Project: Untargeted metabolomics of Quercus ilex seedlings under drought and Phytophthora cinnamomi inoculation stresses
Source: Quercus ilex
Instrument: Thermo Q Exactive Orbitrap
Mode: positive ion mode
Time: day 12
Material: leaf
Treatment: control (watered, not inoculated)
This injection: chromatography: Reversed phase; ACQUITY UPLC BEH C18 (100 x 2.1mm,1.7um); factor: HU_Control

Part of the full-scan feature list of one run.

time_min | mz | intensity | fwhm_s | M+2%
5.08 | 141.0907 | 1.5e6 | 3 | -
5.08 | 325.0733 | 1.5e6 | 3 | -
5.08 | 137.1322 | 1.3e6 | 3 | -
5.08 | 327.0731 | 1.3e6 | 3 | -
5.08 | 325.1486 | 1.3e6 | 3 | -
5.08 | 139.0750 | 1.3e6 | 3 | -
5.09 | 501.1356 | 8.5e6 | 3 | 5
5.09 | 317.1378 | 6.7e6 | 3 | -
5.09 | 244.1215 | 4.1e6 | 3 | -
5.09 | 109.0645 | 2.8e6 | 3 | -
5.09 | 155.1063 | 2.1e6 | 4 | -
5.09 | 147.0801 | 1.6e6 | 3 | -
5.09 | 463.1943 | 1.6e6 | 3 | -
5.09 | 510.2324 | 1.5e6 | 3 | -
5.09 | 125.0958 | 1.4e6 | 4 | -
5.09 | 315.0704 | 1.0e7 | 3 | -
5.09 | 496.1803 | 5.3e6 | 3 | -
5.09 | 479.1537 | 3.0e6 | 3 | -
5.09 | 171.1375 | 1.4e6 | 5 | -
5.09 | 331.1282 | 1.3e6 | 3 | -
5.10 | 153.0178 | 3.6e6 | 3 | -
5.10 | 171.0284 | 1.5e6 | 3 | -
5.10 | 439.1566 | 2.1e6 | 3 | -
5.10 | 434.2010 | 1.3e6 | 3 | -
5.11 | 355.1719 | 7.1e6 | 3 | -
5.11 | 87.0802 | 6.0e6 | 186 | -
5.11 | 127.0750 | 3.9e6 | 4 | -
5.11 | 263.0884 | 3.5e6 | 3 | -
5.11 | 258.1330 | 3.5e6 | 3 | -
5.11 | 437.2137 | 2.1e6 | 2 | -
5.11 | 333.1900 | 1.3e6 | 2 | -
5.11 | 208.1175 | 1.1e7 | 3 | -
5.11 | 191.0909 | 1.0e7 | 3 | -
5.11 | 275.0432 | 3.8e6 | 3 | -
5.11 | 131.0700 | 3.2e6 | 3 | -
5.12 | 423.1851 | 2.2e6 | 3 | -
5.12 | 236.1486 | 2.1e6 | 3 | -
5.12 | 441.1957 | 1.9e6 | 3 | -
5.12 | 545.1982 | 1.4e6 | 2 | -
5.12 | 219.1011 | 9.8e6 | 3 | -
